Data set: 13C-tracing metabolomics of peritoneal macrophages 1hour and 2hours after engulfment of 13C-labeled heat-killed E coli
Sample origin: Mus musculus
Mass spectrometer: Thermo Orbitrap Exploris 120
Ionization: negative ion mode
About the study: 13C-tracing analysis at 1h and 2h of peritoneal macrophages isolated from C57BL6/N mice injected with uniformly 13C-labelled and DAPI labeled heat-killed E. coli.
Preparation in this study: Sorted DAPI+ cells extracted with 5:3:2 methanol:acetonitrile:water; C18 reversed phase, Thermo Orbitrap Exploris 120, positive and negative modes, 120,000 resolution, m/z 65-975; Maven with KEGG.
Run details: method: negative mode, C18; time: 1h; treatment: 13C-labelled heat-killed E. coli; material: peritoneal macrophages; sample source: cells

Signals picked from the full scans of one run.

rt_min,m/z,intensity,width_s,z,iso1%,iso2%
2.28,799.523,4.6e5,2,-,-,-
2.28,525.201,4.3e5,27,-,-,-
2.28,712.487,3.5e5,5,2,68,-
2.28,445.247,3.2e5,6,-,-,-
2.28,539.326,3.2e5,10,-,-,-
2.28,761.516,2.8e5,7,-,-,-
2.28,816.576,2.5e5,8,-,-,-
2.28,398.258,2.2e5,3,-,-,-
2.28,735.501,1.8e5,6,-,-,-
2.29,88.167,8.2e5,1,-,-,-
2.29,771.518,8.0e5,2,-,-,-
2.29,528.310,5.7e5,2,-,-,-
2.29,423.112,4.7e5,2,-,-,-
2.29,88.279,3.9e5,1,-,-,-
2.29,399.252,3.4e5,14,-,-,-
2.29,784.513,3.3e5,8,-,-,-
2.29,614.358,3.2e5,3,-,-,-
2.29,413.084,3.2e5,1,-,-,-
2.29,293.179,3.0e5,7,-,-,-
2.29,285.244,2.8e5,3,-,-,-
2.29,738.508,1.8e5,4,-,-,-
2.29,93.836,1.8e5,2,-,-,-
2.29,847.647,1.7e5,2,-,-,-
2.29,392.292,1.4e5,2,-,-,-
2.29,795.574,1.3e5,4,-,-,-
2.29,437.128,6.4e5,2,-,-,-
2.29,527.254,3.8e5,12,-,-,-
2.29,673.481,2.0e5,13,-,-,-
2.29,285.083,1.8e5,2,-,-,-
2.29,233.155,3.5e5,1,-,-,-
2.29,447.244,2.3e5,9,-,-,-
2.30,369.268,3.9e5,3,-,-,-
2.30,199.170,6.7e5,2,-,-,-
2.30,875.553,6.2e5,1,-,-,-
2.30,135.945,5.4e5,8,-,-,-
2.30,534.354,4.5e5,5,-,-,-
2.30,96.727,4.4e5,1,-,-,-
2.30,88.004,1.7e5,3,-,-,-
2.30,417.268,1.7e5,3,-,-,-
2.30,382.263,1.5e5,3,-,-,-
2.31,775.522,8.1e5,1,1,39,-
2.31,397.254,7.6e5,18,-,-,-
2.31,85.612,6.3e5,1,-,-,-
2.31,417.172,4.5e5,14,-,-,-
2.31,365.249,3.9e5,2,-,-,-
2.31,794.571,3.6e5,4,-,-,-
2.31,762.529,3.5e5,4,1,54,-
2.31,813.546,3.5e5,9,-,-,-
2.31,471.264,3.3e5,15,-,-,-
2.31,734.498,3.0e5,6,-,-,-
2.31,671.950,3.0e5,3,-,-,-
2.31,698.972,2.6e5,12,-,-,-
2.31,716.523,2.2e5,2,-,-,-
2.31,413.231,2.2e5,4,-,-,-
2.31,519.258,1.9e5,5,-,-,-
2.31,473.349,1.8e5,2,-,-,-
2.31,545.238,1.6e5,1,-,-,-
2.31,423.074,6.2e5,1,-,-,-
2.31,750.544,5.3e5,20,1,63,-
2.31,408.269,3.5e5,2,-,-,-
2.31,933.549,2.4e5,2,-,-,-
2.31,868.544,2.4e5,2,-,-,-
2.31,742.539,2.0e5,4,-,-,-
2.31,595.455,1.9e5,4,-,-,-
2.31,749.590,1.8e5,2,-,-,-
2.31,478.294,1.6e5,2,-,-,-
2.32,248.080,7.0e5,25,-,-,-
2.32,369.268,4.1e5,3,-,-,-
2.32,606.956,3.9e5,1,-,-,-
2.32,425.071,3.5e5,2,-,-,-
2.32,722.973,3.3e5,5,-,-,-
2.32,685.461,2.5e5,8,-,-,-
2.32,781.503,2.2e5,2,-,-,-
2.32,513.238,2.0e5,4,-,-,-
2.32,762.508,1.8e5,5,-,-,-
2.32,344.170,5.4e5,5,1,33,-
2.32,604.959,4.6e5,1,-,-,-
2.32,699.981,3.9e5,9,-,-,-
2.32,89.024,2.6e5,9,-,-,-
2.32,93.824,1.6e5,7,-,-,-
2.33,365.253,2.4e5,2,-,-,-
2.33,523.217,1.9e5,1,-,-,-
2.33,779.590,1.6e5,2,-,-,-
2.33,149.995,1.3e5,2,-,-,-
2.33,326.188,4.5e5,17,-,-,-
2.33,166.994,3.1e5,9,-,-,-
2.33,713.492,2.9e5,6,-,-,-
2.33,632.493,2.6e5,1,-,-,-
2.33,379.244,6.4e5,18,1,19,-
2.33,697.965,5.9e5,2,-,-,-
2.33,415.211,3.1e5,14,-,-,-
2.33,493.188,2.9e5,15,-,-,-
2.33,340.203,2.7e5,19,-,-,-
2.33,686.470,2.3e5,7,-,-,-
2.33,443.252,1.8e5,4,-,-,-
2.33,205.130,1.7e5,1,-,-,-
2.33,864.572,1.4e5,6,-,-,-
2.34,381.260,6.9e5,19,-,-,-
2.34,764.551,6.6e5,1,1,73,-
2.34,204.881,4.9e5,2,-,-,-
2.34,687.980,2.9e5,7,-,-,-
2.34,735.981,2.8e5,8,2,61,-
2.34,593.874,2.4e5,2,-,-,-
2.34,187.098,1.3e5,5,-,-,-
2.34,93.021,2.7e5,12,-,-,-
2.34,365.211,2.0e5,6,-,-,-
2.34,594.882,2.0e5,3,-,-,-
2.34,199.007,1.2e5,3,-,-,-
2.35,203.082,6.5e5,62,-,-,-
2.35,537.383,4.0e5,13,-,-,-
2.35,605.406,3.3e5,1,-,-,-
2.35,594.953,2.9e5,5,-,-,-
2.35,412.172,2.0e5,6,-,-,-
2.35,654.980,1.8e5,2,-,-,-
2.35,443.268,1.3e5,4,-,-,-
2.35,697.463,5.6e5,2,-,-,-
2.35,185.028,5.3e5,26,-,-,-
2.35,95.392,4.7e5,2,-,-,-
2.35,757.503,4.2e5,2,-,-,-
2.35,93.949,4.1e5,2,-,-,-
2.35,685.964,2.8e5,3,-,-,-
2.35,478.294,2.6e5,4,-,-,-
2.35,790.552,2.2e5,6,-,-,-
2.35,177.913,1.8e5,4,-,-,-
2.35,94.060,1.8e5,2,-,-,-
2.35,101.024,1.7e5,2,-,-,-
2.35,315.254,1.5e5,4,-,-,-
2.36,98.283,7.6e5,1,-,-,-
2.36,684.456,6.2e5,4,-,-,-
2.36,700.484,2.7e5,7,-,-,-
2.36,390.331,2.5e5,2,-,-,-
2.36,688.582,1.8e5,4,-,-,-
2.36,709.463,1.6e5,2,-,-,-
2.36,311.259,1.5e5,2,-,-,-
2.36,807.501,7.9e5,2,1,54,-
2.36,403.138,7.4e5,17,-,-,-
2.36,87.009,3.2e5,12,-,-,-
2.36,767.487,3.1e5,3,-,-,-
2.36,673.965,3.1e5,2,-,-,-
2.36,717.472,2.9e5,2,-,-,-
2.36,851.554,2.8e5,2,-,-,-
2.36,711.981,2.2e5,5,-,-,-
2.36,466.310,2.1e5,10,-,-,-
2.36,305.203,1.8e5,2,-,-,-
2.36,68.996,1.7e5,4,-,-,-
2.36,98.394,1.6e5,4,-,-,-
2.36,343.995,1.4e5,2,-,-,-
2.36,700.529,1.3e5,2,-,-,-
2.37,564.250,2.6e5,16,-,-,-
2.37,762.507,1.8e5,2,-,-,-
2.37,430.215,1.5e5,6,-,-,-
2.37,867.539,7.0e5,2,1,68,-
2.37,299.259,6.8e5,3,1,24,-
2.37,491.191,5.8e5,15,-,-,-
2.37,684.957,3.8e5,4,-,-,-
2.37,712.988,3.4e5,5,-,-,-
2.37,543.482,3.0e5,2,-,-,-
2.37,335.236,2.8e5,4,-,-,-
2.37,110.976,2.1e5,12,-,-,-
2.37,161.022,2.0e5,18,-,-,-
2.37,66.010,2.0e5,32,-,-,-
2.37,740.538,2.0e5,4,-,-,-
2.37,413.231,1.9e5,7,-,-,-
2.37,455.268,1.8e5,4,-,-,-
2.37,248.973,1.5e5,2,-,-,-
2.38,719.487,6.7e5,2,1,68,-
2.38,505.375,5.9e5,2,-,-,-
2.38,710.472,5.1e5,1,-,-,-
2.38,213.186,4.3e5,3,-,-,-
2.38,732.439,2.0e5,3,-,-,-
2.38,343.181,1.8e5,3,-,-,-
2.38,523.217,1.6e5,8,-,-,-
2.38,816.532,1.6e5,2,-,-,-
2.38,801.538,8.1e5,2,1,47,-
2.38,893.555,6.3e5,2,1,49,-
2.38,743.487,4.9e5,2,1,57,-
2.38,775.547,2.8e5,4,-,-,-
2.38,307.205,2.3e5,2,-,-,-
2.38,160.038,1.9e5,5,-,-,-
2.38,158.871,1.5e5,2,-,-,-
2.38,723.980,2.0e5,2,-,-,-
2.38,92.614,1.7e5,2,-,-,-
2.39,827.554,5.4e5,2,1,50,-
2.39,91.394,5.0e5,2,-,-,-
2.39,128.010,3.1e5,6,-,-,-
2.39,91.317,2.0e5,2,-,-,-
2.39,413.141,2.0e5,2,-,-,-
2.39,647.466,1.8e5,8,-,-,-
2.39,768.549,1.2e5,2,-,-,-
2.40,82.834,5.9e5,2,-,-,-
2.40,95.504,5.2e5,2,-,-,-
2.40,699.478,4.6e5,5,-,-,-
2.40,297.244,4.1e5,4,-,-,-
2.40,94.981,3.5e5,6,-,-,-
2.40,751.523,3.0e5,2,1,47,-
2.40,820.562,2.3e5,3,-,-,-
2.40,389.336,2.3e5,11,-,-,-
2.40,134.865,2.1e5,8,-,-,-
2.40,82.946,2.0e5,1,-,-,-
2.40,95.616,2.0e5,2,-,-,-
2.40,458.261,1.9e5,3,-,-,-
2.40,442.266,7.7e5,2,-,-,-
2.40,345.168,7.1e5,15,-,-,-
2.40,429.214,5.1e5,19,-,-,-
2.40,337.143,4.9e5,1,-,-,-
2.40,521.219,4.5e5,2,-,-,-
2.40,97.328,4.3e5,2,-,-,-
2.40,735.479,3.5e5,5,1,41,-
2.40,459.255,2.9e5,38,-,-,-
2.40,365.244,2.6e5,6,-,-,-
2.40,309.174,2.5e5,15,-,-,-
2.40,530.302,1.9e5,2,-,-,-
2.40,674.468,1.4e5,2,-,-,-
2.40,327.180,1.3e5,6,-,-,-
2.41,563.249,6.6e5,19,-,-,-
2.41,447.236,4.3e5,9,-,-,-
2.41,381.241,3.0e5,18,-,-,-
2.41,554.346,2.1e5,2,-,-,-
2.41,536.406,2.0e5,12,-,-,-
2.41,345.174,2.0e5,6,-,-,-
2.41,398.258,1.9e5,5,-,-,-
2.41,492.192,1.9e5,5,-,-,-
2.41,602.357,1.5e5,2,-,-,-
2.41,90.059,1.3e5,2,-,-,-
2.41,723.477,2.9e5,12,-,-,-
2.41,269.212,1.6e5,1,-,-,-
2.41,467.303,1.4e5,2,-,-,-
2.41,127.341,1.1e5,4,-,-,-
2.42,389.296,7.8e5,9,-,-,-
2.42,673.463,2.8e5,9,-,-,-
2.42,792.555,1.7e5,11,-,-,-
2.42,591.338,1.6e5,2,-,-,-
2.42,566.247,1.4e5,3,-,-,-
2.42,844.607,1.4e5,2,-,-,-
2.42,435.164,1.2e5,3,-,-,-
2.42,871.443,6.2e5,1,1,54,-
2.42,85.948,4.3e5,1,-,-,-
2.42,408.269,3.4e5,4,-,-,-
2.42,192.881,3.3e5,1,-,-,-
2.42,623.215,2.1e5,8,-,-,-
2.42,485.038,2.0e5,2,-,-,-
2.42,88.004,1.9e5,14,-,-,-
2.42,790.552,1.6e5,2,-,-,-
2.42,433.167,1.6e5,4,-,-,-
2.42,793.503,6.7e5,2,1,48,-
2.42,483.041,3.3e5,1,-,-,-
2.42,165.019,2.9e5,16,-,-,-
2.42,369.301,2.7e5,2,-,-,-
2.42,256.236,1.9e5,9,-,-,-
2.42,447.064,1.7e5,1,-,-,-
2.42,72.993,1.5e5,2,-,-,-
2.42,723.978,1.3e5,2,-,-,-
2.43,225.186,2.4e5,2,-,-,-
2.43,389.282,1.8e5,4,-,-,-
2.43,91.394,5.3e5,1,-,-,-
2.43,365.279,4.6e5,4,-,-,-
2.43,383.257,3.3e5,2,-,-,-
2.43,96.618,2.5e5,2,-,-,-
2.44,895.570,6.3e5,2,1,55,-
2.44,827.555,6.1e5,2,-,-,-
2.44,426.188,2.8e5,6,-,-,-
2.44,897.549,2.4e5,2,-,-,-
2.44,402.141,2.4e5,2,-,-,-
2.44,146.997,1.9e5,6,-,-,-
2.44,276.058,1.7e5,4,-,-,-
2.44,603.352,1.4e5,4,-,-,-
2.44,816.577,1.4e5,4,-,-,-
2.44,430.215,1.3e5,4,-,-,-
2.45,437.246,6.5e5,1,-,-,-
2.45,768.530,1.8e5,9,-,-,-
2.45,101.024,1.7e5,4,-,-,-
2.45,278.051,1.6e5,2,-,-,-
2.45,338.237,1.6e5,3,-,-,-
2.45,618.485,1.5e5,4,-,-,-
2.45,795.549,1.3e5,3,-,-,-
2.45,825.547,1.3e5,2,-,-,-
2.45,504.211,1.2e5,4,-,-,-
2.45,745.558,1.0e5,2,-,-,-
2.45,201.957,4.7e5,16,-,-,-
2.45,71.014,2.2e5,15,-,-,-
2.45,647.466,1.6e5,2,-,-,-
2.45,121.016,1.1e5,2,-,-,-
2.45,841.574,9.9e4,3,-,-,-
2.46,803.555,3.3e5,2,-,-,-
2.46,137.941,3.0e5,13,-,-,-
2.46,680.973,2.1e5,6,-,-,-
2.46,673.965,2.1e5,2,-,-,-
2.46,586.362,1.9e5,5,-,-,-
2.46,88.727,1.9e5,2,-,-,-
2.46,101.062,1.7e5,1,-,-,-
2.46,688.581,1.3e5,1,-,-,-
2.46,649.303,1.3e5,2,-,-,-
2.46,612.386,1.2e5,3,-,-,-
2.46,160.868,1.1e5,2,-,-,-
2.46,240.077,9.9e4,2,-,-,-
2.46,88.615,4.0e5,2,-,-,-
2.47,97.328,3.6e5,2,-,-,-
2.47,367.246,3.5e5,8,-,-,-
2.47,725.995,1.5e5,2,-,-,-
2.47,409.262,1.3e5,4,-,-,-
2.47,677.449,1.2e5,3,-,-,-
2.47,769.533,1.2e5,4,-,-,-
2.47,586.531,1.1e5,3,-,-,-
2.47,98.507,4.5e5,3,-,-,-
2.47,298.156,1.8e5,8,-,-,-
2.47,447.244,1.8e5,3,-,-,-
2.47,199.007,1.8e5,7,-,-,-
2.47,255.088,1.2e5,2,-,-,-
2.48,759.518,7.1e5,2,-,-,-
2.48,301.217,6.9e5,1,-,-,-
2.48,369.269,5.6e5,10,-,-,-
2.48,701.539,1.3e5,2,-,-,-
2.48,393.313,1.2e5,4,-,-,-
2.48,365.280,4.8e5,5,-,-,-
2.48,344.170,4.1e5,5,-,-,-
2.48,819.540,2.1e5,2,-,-,-
2.48,526.203,1.9e5,2,-,-,-
2.48,572.482,1.6e5,6,-,-,-
2.48,285.244,1.6e5,1,-,-,-
2.48,92.928,1.5e5,5,-,-,-
2.48,740.539,1.4e5,2,-,-,-
2.48,750.592,1.3e5,5,-,-,-
2.48,735.500,1.2e5,2,-,-,-
2.48,814.559,1.2e5,4,-,-,-
2.48,305.203,1.1e5,2,-,-,-
2.49,845.554,3.5e5,2,1,59,-
2.49,503.209,4.7e5,3,-,-,-
2.49,65.015,3.7e5,1,-,-,-
2.49,444.262,2.9e5,4,-,-,-
2.49,91.317,2.8e5,8,-,-,-
2.49,251.096,2.7e5,11,-,-,-
2.49,611.329,2.0e5,4,-,-,-
2.49,591.333,2.0e5,4,-,-,-
2.49,499.250,1.8e5,4,-,-,-
2.49,94.925,1.7e5,2,-,-,-
2.49,216.854,1.6e5,3,-,-,-
2.49,716.524,1.6e5,2,-,-,-
2.49,613.560,1.6e5,7,-,-,-
2.49,390.329,1.5e5,4,-,-,-
2.49,404.141,1.2e5,4,-,-,-
2.49,748.485,1.0e5,2,-,-,-
2.50,213.186,8.0e5,1,-,-,-
2.50,564.344,4.4e5,3,1,58,-
2.50,543.481,4.0e5,2,1,33,-
2.50,497.093,3.6e5,1,-,-,-
2.50,565.246,2.9e5,6,-,-,-
2.50,791.576,2.8e5,1,-,-,-
2.50,818.488,2.5e5,3,1,83,-
2.50,742.539,2.2e5,7,-,-,-
2.50,790.553,1.9e5,3,-,-,-
2.50,398.258,1.9e5,10,-,-,-
2.50,778.576,1.6e5,6,-,-,-
2.50,686.973,1.6e5,3,-,-,-
2.50,160.937,1.6e5,6,-,-,-
2.50,227.202,1.5e5,5,-,-,-
2.50,159.943,1.2e5,2,-,-,-
2.50,116.930,6.8e5,1,-,-,-
2.50,116.931,3.0e5,4,-,-,-
2.50,537.394,1.9e5,3,-,-,-
2.50,202.970,1.7e5,2,-,-,-
2.50,519.258,1.6e5,12,-,-,-
2.50,239.060,1.2e5,1,-,-,-
2.51,312.172,5.0e5,22,-,-,-
2.51,447.245,1.9e5,3,-,-,-
2.51,553.127,1.9e5,1,-,-,-
2.51,847.646,1.8e5,4,-,-,-
2.51,709.464,1.7e5,2,-,-,-
2.51,499.090,1.6e5,2,-,-,-
2.51,521.387,1.6e5,2,-,-,-
2.51,509.262,1.2e5,1,-,-,-
2.51,365.253,4.9e5,4,-,-,-
2.51,829.570,4.7e5,1,1,28,-
2.51,551.131,4.2e5,2,-,-,-
2.51,517.261,3.6e5,15,-,-,-
2.51,91.618,3.3e5,1,-,-,-
2.51,509.337,2.5e5,4,-,-,-
2.51,192.083,1.7e5,5,-,-,-
2.51,763.532,1.4e5,2,-,-,-
2.51,785.534,5.0e5,2,-,-,-
2.51,673.965,2.3e5,4,-,-,-
2.51,273.075,1.1e5,2,-,-,-
2.52,99.926,3.7e5,13,-,-,-
2.52,236.096,3.1e5,9,-,-,-
2.52,185.075,2.0e5,9,-,-,-
2.52,72.993,1.6e5,13,-,-,-
2.52,121.030,1.5e5,8,-,-,-
2.52,671.448,3.7e5,4,-,-,-
2.52,291.200,3.5e5,7,-,-,-
2.52,723.497,2.5e5,6,-,-,-
2.52,545.238,2.3e5,16,-,-,-
2.52,266.151,2.1e5,4,-,-,-
2.52,593.874,2.0e5,6,-,-,-
2.52,114.949,1.4e5,10,-,-,-
2.53,221.390,7.0e5,2,-,-,-
2.53,698.468,4.0e5,3,-,-,-
2.53,221.640,3.5e5,2,-,-,-
2.53,98.729,2.4e5,1,-,-,-
2.53,101.286,2.2e5,2,-,-,-
2.53,736.483,1.9e5,6,2,111,-
2.53,723.980,1.8e5,7,-,-,-
